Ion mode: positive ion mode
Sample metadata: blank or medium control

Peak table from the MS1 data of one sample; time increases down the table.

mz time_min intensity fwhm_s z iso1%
123.085 6.99 1.1e4 28 - -
274.274 6.99 1.0e4 46 - -
103.051 6.99 1.0e4 38 - -
332.322 7.03 1.4e4 26 - -
432.279 7.03 1.1e4 10 - -
143.040 7.03 1.1e4 20 - -
235.180 7.03 1.0e4 16 - -
222.149 7.03 9.0e3 26 - -
82.042 7.06 8.8e3 34 - -
171.102 7.06 8.6e3 14 - -
126.103 7.10 3.9e4 132 - -
119.118 7.10 2.7e4 52 - -
121.101 7.10 1.4e4 38 - -
252.144 7.10 1.3e4 34 - -
139.075 7.10 1.2e4 74 - -
182.118 7.10 1.2e4 36 - -
198.008 7.10 1.0e4 14 - -
147.055 7.10 1.0e4 14 - -
182.154 7.10 9.8e3 44 - -
136.062 7.13 1.1e5 410 - -
89.116 7.13 2.1e4 118 - -
142.050 7.13 1.4e4 8 - -
183.101 7.13 1.2e4 34 - -
117.983 7.13 6.7e3 26 - -
155.048 7.16 1.6e4 129 - -
132.077 7.16 1.3e4 28 - -
647.457 7.16 1.2e4 18 - -
197.128 7.16 1.2e4 48 - -
126.074 7.16 1.1e4 98 - -
122.060 7.16 9.4e3 12 - -
420.021 7.19 9.6e3 28 - -
140.045 7.19 9.6e3 16 - -
116.144 7.19 8.7e3 16 - -
170.997 7.19 8.1e3 16 - -
98.060 7.23 1.2e4 34 - -
125.096 7.23 1.2e4 113 - -
148.039 7.23 8.7e3 10 - -
168.102 7.26 1.9e4 150 - -
193.170 7.26 1.6e4 76 - -
216.123 7.26 1.6e4 94 - -
139.070 7.26 1.5e4 84 - -
147.113 7.26 1.5e4 36 - -
163.123 7.26 1.3e4 58 - -
114.055 7.26 1.2e4 28 - -
200.013 7.26 1.2e4 100 - -
231.124 7.26 1.2e4 36 - -
127.074 7.26 1.2e4 50 - -
147.076 7.26 9.8e3 16 - -
118.050 7.26 8.8e3 22 - -
185.627 7.26 8.6e3 18 - -
196.108 7.29 1.3e4 60 - -
120.081 7.29 9.7e3 8 - -
283.175 7.29 9.0e3 24 - -
224.185 7.33 1.2e4 40 - -
402.117 7.33 1.1e4 72 - -
366.073 7.33 9.4e3 12 - -
291.068 7.33 9.2e3 20 - -
126.091 7.36 1.1e5 22 - -
105.066 7.36 8.1e4 710 - -
89.060 7.36 2.0e4 141 - -
239.089 7.36 1.4e4 44 - -
146.092 7.36 1.2e4 28 - -
266.232 7.36 1.1e4 28 - -
195.138 7.36 1.1e4 84 - -
119.093 7.36 1.0e4 22 - -
135.055 7.36 1.0e4 26 - -
199.169 7.36 9.5e3 10 - -
212.106 7.40 2.2e4 46 - -
154.049 7.40 1.2e4 62 - -
139.075 7.40 1.2e4 8 - -
73.040 7.43 1.2e4 28 - -
275.091 7.43 9.5e3 46 - -
154.097 7.46 1.3e4 58 - -
225.134 7.46 1.1e4 14 - -
432.280 7.46 9.1e3 28 - -
113.035 7.46 7.8e3 26 - -
125.071 7.50 1.4e5 82 - -
123.055 7.50 1.0e5 32 - -
83.063 7.50 2.2e4 24 - -
180.138 7.50 1.2e4 44 - -
121.101 7.50 1.2e4 14 - -
151.061 7.50 1.2e4 16 - -
245.149 7.50 9.0e3 22 - -
332.323 7.53 1.6e4 18 - -
152.100 7.53 1.1e4 20 - -
299.277 7.53 7.9e3 22 - -
201.123 7.56 2.9e4 32 - -
155.154 7.56 1.3e4 20 - -
200.147 7.56 1.1e4 86 - -
210.930 7.56 1.0e4 14 - -
223.117 7.56 9.8e3 18 - -
231.143 7.59 1.4e4 48 - -
336.052 7.59 1.2e4 18 - -
145.072 7.59 1.1e4 28 - -
116.144 7.59 1.0e4 16 - -
186.160 7.59 9.7e3 12 - -
128.065 7.59 9.6e3 22 - -
238.180 7.59 8.4e3 12 - -
178.123 7.63 7.8e4 52 - -
140.071 7.63 1.7e4 120 - -
202.963 7.63 1.2e4 48 - -
218.110 7.63 1.2e4 40 - -
134.096 7.63 9.8e3 22 - -
265.177 7.66 2.6e4 22 - -
118.091 7.66 2.3e4 108 - -
144.065 7.66 1.4e4 38 - -
83.064 7.69 1.7e4 12 - -
140.118 7.69 1.7e4 154 - -
365.207 7.69 1.0e4 14 - -
103.123 7.73 2.2e4 84 - -
196.118 7.73 1.4e4 40 - -
73.040 7.73 1.3e4 20 - -
378.359 7.73 1.2e4 66 - -
212.033 7.73 1.1e4 86 - -
137.090 7.73 9.7e3 12 - -
103.051 7.73 9.5e3 14 - -
123.117 7.76 1.2e4 72 - -
254.160 7.76 1.0e4 36 - -
250.024 7.76 9.0e3 16 - -
124.041 7.80 1.8e4 74 - -
291.068 7.80 1.3e4 68 - -
88.087 7.80 1.2e4 56 - -
128.143 7.80 1.2e4 42 - -
219.089 7.83 1.6e4 34 - -
127.050 7.83 1.5e4 66 - -
198.112 7.83 1.3e4 48 - -
227.211 7.83 1.0e4 68 - -
208.133 7.83 1.0e4 12 - -
132.066 7.83 1.0e4 40 - -
154.061 7.83 7.0e3 20 - -
95.086 7.86 1.2e4 16 - -
249.961 7.86 1.1e4 26 - -
123.040 7.90 1.2e5 116 - -
118.123 7.90 4.6e4 418 - -
163.100 7.90 1.7e4 28 - -
139.075 7.90 1.4e4 85 - -
216.159 7.90 1.2e4 30 - -
274.057 7.90 8.3e3 18 - -
115.123 7.93 4.7e4 32 - -
121.101 7.93 9.5e3 18 - -
172.129 7.93 9.2e3 48 - -
134.118 7.96 1.6e4 14 - -
165.986 7.96 8.4e3 12 - -
209.165 7.96 7.8e3 14 - -
97.076 7.99 5.2e4 143 - -
142.097 7.99 1.8e4 84 - -
98.060 7.99 1.3e4 30 - -
314.146 7.99 1.0e4 14 - -
222.950 8.02 1.6e4 355 - -
173.092 8.02 1.5e4 34 - -
132.081 8.02 1.4e4 70 - -
170.997 8.02 1.1e4 42 - -
190.107 8.02 1.0e4 44 - -
266.232 8.02 9.0e3 18 - -
124.041 8.06 1.7e4 30 - -
167.101 8.06 1.0e4 30 - -
185.013 8.06 9.9e3 16 - -
169.086 8.06 8.2e3 26 - -
140.045 8.09 1.1e4 36 - -
167.986 8.09 9.8e3 22 - -
269.211 8.09 9.4e3 10 - -
122.060 8.09 8.9e3 20 - -
213.112 8.09 7.5e3 8 - -
118.092 8.16 2.6e4 22 - -
157.170 8.16 2.3e4 32 - -
212.084 8.16 2.1e4 28 - -
118.082 8.16 1.6e4 16 - -
145.985 8.16 1.2e4 16 - -
401.247 8.16 1.1e4 20 - -
150.051 8.16 1.1e4 34 - -
214.107 8.16 8.1e3 16 - -
130.074 8.16 7.8e3 20 - -
114.055 8.20 1.4e4 69 - -
130.097 8.20 1.3e4 142 - -
151.061 8.20 1.2e4 34 - -
251.154 8.20 1.2e4 30 - -
73.040 8.20 1.0e4 16 - -
365.206 8.20 1.0e4 18 - -
144.065 8.20 9.6e3 18 - -
246.170 8.20 7.9e3 10 - -
151.081 8.23 2.3e4 18 - -
86.072 8.23 1.7e4 58 - -
127.095 8.23 1.3e4 223 - -
203.081 8.23 1.2e4 58 - -
180.138 8.23 1.2e4 48 - -
120.081 8.23 9.8e3 34 - -
211.108 8.23 9.7e3 26 - -
149.084 8.27 5.0e4 24 - -
159.076 8.27 1.3e4 58 - -
87.092 8.30 1.3e4 34 - -
231.124 8.30 1.2e4 40 - -
163.086 8.30 8.3e3 22 - -
358.200 8.30 8.3e3 28 - -
171.120 8.30 7.3e3 16 - -
118.065 8.33 3.0e4 155 - -
296.100 8.33 1.3e4 14 - -
256.059 8.33 1.3e4 127 - -
121.101 8.33 1.1e4 105 - -
170.129 8.33 8.5e3 14 - -
151.096 8.36 1.3e5 55 - -
229.118 8.36 1.2e4 71 - -
225.123 8.36 7.2e3 16 - -
183.102 8.40 1.4e4 129 - -
244.202 8.40 1.4e4 74 - -
140.070 8.40 1.2e4 14 - -
196.108 8.40 8.5e3 18 - -
402.117 8.40 7.9e3 16 - -
83.064 8.43 2.1e4 26 - -
144.081 8.43 1.3e4 133 - -
250.987 8.43 1.2e4 34 - -
127.073 8.43 1.1e4 20 - -
215.102 8.43 1.1e4 93 - -
194.129 8.46 1.4e4 36 - -
186.160 8.46 1.2e4 44 - -
165.062 8.46 1.1e4 44 - -
349.017 8.46 1.1e4 26 - -
170.092 8.46 1.0e4 20 - -
135.092 8.46 8.4e3 18 - -
216.159 8.46 8.3e3 24 - -
235.180 8.46 7.1e3 22 - -
224.908 8.50 1.3e4 155 - -
176.139 8.50 8.9e3 40 - -
121.076 8.50 7.8e3 16 - -
212.085 8.53 2.0e4 36 - -
83.058 8.53 2.0e4 18 - -
240.144 8.53 1.3e4 28 - -
95.086 8.53 1.3e4 32 - -
84.045 8.57 8.1e3 12 - -
331.988 8.63 2.4e4 10 - -
118.082 8.63 2.4e4 30 - -
140.070 8.63 1.3e4 37 - -
401.247 8.63 8.6e3 14 - -
159.121 8.63 8.1e3 16 - -
180.124 8.63 7.6e3 14 - -
252.575 8.66 1.4e4 43 - -
144.065 8.66 1.0e4 37 - -
151.061 8.66 1.0e4 16 - -
145.985 8.66 9.7e3 18 - -
128.065 8.66 9.6e3 32 - -
103.051 8.66 8.1e3 26 - -
185.117 8.66 7.9e3 16 - -
195.138 8.69 1.0e4 29 - -
210.087 8.69 7.9e3 14 - -
119.092 8.69 7.4e3 24 - -
251.154 8.73 1.0e4 22 - -
284.294 8.73 1.0e4 14 - -
192.102 8.73 8.4e3 16 - -
182.154 8.73 7.9e3 16 - -
162.112 8.73 7.6e3 24 - -
138.066 8.76 1.1e5 393 - -
83.064 8.76 1.9e4 22 - -
290.269 8.76 1.7e4 76 - -
198.112 8.76 1.4e4 168 - -
124.059 8.76 1.3e4 97 - -
110.035 8.76 1.0e4 87 - -
124.041 8.80 2.1e4 52 - -
185.165 8.80 1.4e4 127 - -
190.107 8.80 9.8e3 19 - -
210.170 8.80 8.9e3 18 - -
150.051 8.83 1.3e4 17 - -
185.013 8.83 1.2e4 71 - -
133.097 8.83 9.4e3 16 - -
172.976 8.83 8.5e3 79 - -
210.041 8.83 8.0e3 21 - -
170.056 8.83 7.7e3 26 - -
200.968 8.87 4.2e4 381 - -
202.926 8.87 9.6e3 13 - -
332.323 8.90 1.9e4 31 - -
291.068 8.90 1.4e4 67 - -
227.212 8.90 1.1e4 89 - -
139.069 8.90 1.0e4 42 - -
173.092 8.93 1.2e4 20 - -
122.060 8.93 9.7e3 22 - -
402.116 8.93 9.7e3 33 - -
166.029 8.93 6.5e3 17 - -
216.979 8.97 2.4e4 373 - -
125.071 9.01 1.3e5 31 - -
224.185 9.01 1.3e4 87 - -
252.144 9.01 9.5e3 71 - -
199.133 9.01 8.9e3 16 - -
78.956 9.01 8.2e3 34 - -
238.180 9.04 9.2e3 21 - -
105.043 9.07 1.3e5 181 - -
116.082 9.07 2.6e4 306 - -
182.118 9.07 1.2e4 247 - -
254.160 9.07 1.1e4 31 - -
87.092 9.07 9.8e3 14 - -
153.077 9.07 8.8e3 33 - -
100.087 9.07 8.8e3 27 - -
160.133 9.07 8.1e3 26 - -
135.076 9.11 1.3e5 16 - -
240.144 9.11 1.3e4 51 - -
365.206 9.11 1.0e4 43 - -
167.986 9.11 9.5e3 30 - -
163.033 9.14 8.7e3 18 - -
176.139 9.14 7.2e3 31 - -
103.955 9.14 7.0e3 24 - -
134.096 9.17 9.6e3 20 - -
314.146 9.17 9.1e3 29 - -
213.148 9.17 8.4e3 43 - -
165.070 9.21 1.1e4 81 - -
159.076 9.21 1.0e4 16 - -
103.051 9.21 9.8e3 10 - -
169.122 9.21 7.0e3 10 - -
249.049 9.21 6.9e3 14 - -
212.105 9.24 2.0e4 12 - -
150.051 9.24 1.2e4 16 - -
70.066 9.24 1.0e4 18 - -
89.037 9.24 7.5e3 12 - -
123.055 9.27 1.1e5 97 - -
146.980 9.27 8.6e4 286 - -
210.930 9.27 1.6e4 172 - -
197.165 9.27 1.0e4 16 - -
210.134 9.27 8.9e3 14 - -
419.315 9.31 1.0e4 18 - -
73.040 9.31 9.7e3 33 - -
171.121 9.31 9.1e3 16 - -
432.280 9.31 8.9e3 8 - -
119.086 9.34 1.3e4 103 - -
127.075 9.34 1.0e4 20 - -
132.081 9.34 9.5e3 37 - -
163.087 9.34 9.4e3 14 - -
210.100 9.34 9.2e3 26 - -
102.075 9.34 8.1e3 22 - -
130.097 9.34 7.6e3 38 - -
125.071 9.38 1.2e5 24 - -
118.090 9.38 2.3e4 39 - -
134.096 9.38 1.1e4 40 - -
228.159 9.38 8.6e3 18 - -
118.084 9.41 4.2e4 20 - -
173.092 9.41 1.1e4 24 - -
140.118 9.41 9.1e3 16 - -
284.294 9.41 8.8e3 28 - -
388.253 9.45 1.2e4 53 - -
139.075 9.45 1.2e4 32 - -
154.049 9.45 8.3e3 10 - -
151.096 9.48 1.4e5 71 - -
154.072 9.48 8.7e3 12 - -
120.972 9.48 8.0e3 24 - -
100.112 9.51 9.0e4 389 - -
173.100 9.51 1.2e4 40 - -
95.086 9.51 1.1e4 51 - -
136.051 9.51 1.0e4 20 - -
159.157 9.51 1.0e4 107 - -
194.129 9.51 1.0e4 16 - -
358.201 9.51 8.2e3 18 - -
112.062 9.55 2.3e4 28 - -
166.123 9.55 8.0e3 24 - -
123.085 9.55 7.7e3 10 - -
212.033 9.58 1.2e4 47 - -
198.008 9.58 1.1e4 41 - -
165.062 9.58 1.1e4 44 - -
151.975 9.58 8.5e3 22 - -
151.061 9.61 1.1e4 38 - -
445.164 9.61 1.0e4 18 - -
203.081 9.65 1.1e4 40 - -
135.055 9.65 9.8e3 20 - -
212.128 9.65 9.2e3 44 - -
171.102 9.65 9.2e3 38 - -
107.061 9.65 8.8e3 14 - -
111.081 9.65 8.1e3 14 - -
212.105 9.68 1.6e4 26 - -
181.040 9.68 1.6e4 62 - -
133.097 9.68 1.2e4 34 - -
144.066 9.68 1.1e4 43 - -
332.323 9.68 1.1e4 37 - -
190.050 9.68 1.0e4 47 - -
170.997 9.68 9.6e3 45 - -
202.963 9.71 1.9e4 192 - -
123.117 9.71 1.3e4 28 - -
179.118 9.71 1.2e4 38 - -
140.118 9.71 8.8e3 16 - -
290.975 9.71 7.8e3 14 - -
210.100 9.75 1.3e4 77 - -
194.129 9.75 8.3e3 22 - -
154.049 9.75 6.7e3 22 - -
118.082 9.78 2.5e4 101 - -
120.081 9.78 1.5e4 283 - -
251.154 9.78 1.0e4 14 - -
402.116 9.78 7.6e3 8 - -
296.100 9.78 7.0e3 20 - -
169.086 9.81 1.3e4 89 - -
103.051 9.81 1.2e4 69 - -
388.254 9.81 1.1e4 24 - -
256.059 9.81 1.1e4 35 - -
180.138 9.81 1.1e4 71 - -
126.074 9.81 9.8e3 79 - -
121.076 9.81 9.5e3 20 - -
190.107 9.81 9.4e3 36 - -
113.035 9.81 8.4e3 20 - -
118.091 9.85 2.2e4 67 - -
124.041 9.88 2.5e4 20 - -
143.011 9.88 9.3e3 36 - -
269.211 9.88 7.8e3 24 - -
181.993 9.91 2.2e4 75 - -
250.987 9.91 2.0e4 58 - -
152.100 9.91 1.3e4 133 - -
229.118 9.91 1.1e4 43 - -
365.206 9.91 1.1e4 36 - -
159.076 9.91 1.0e4 44 - -
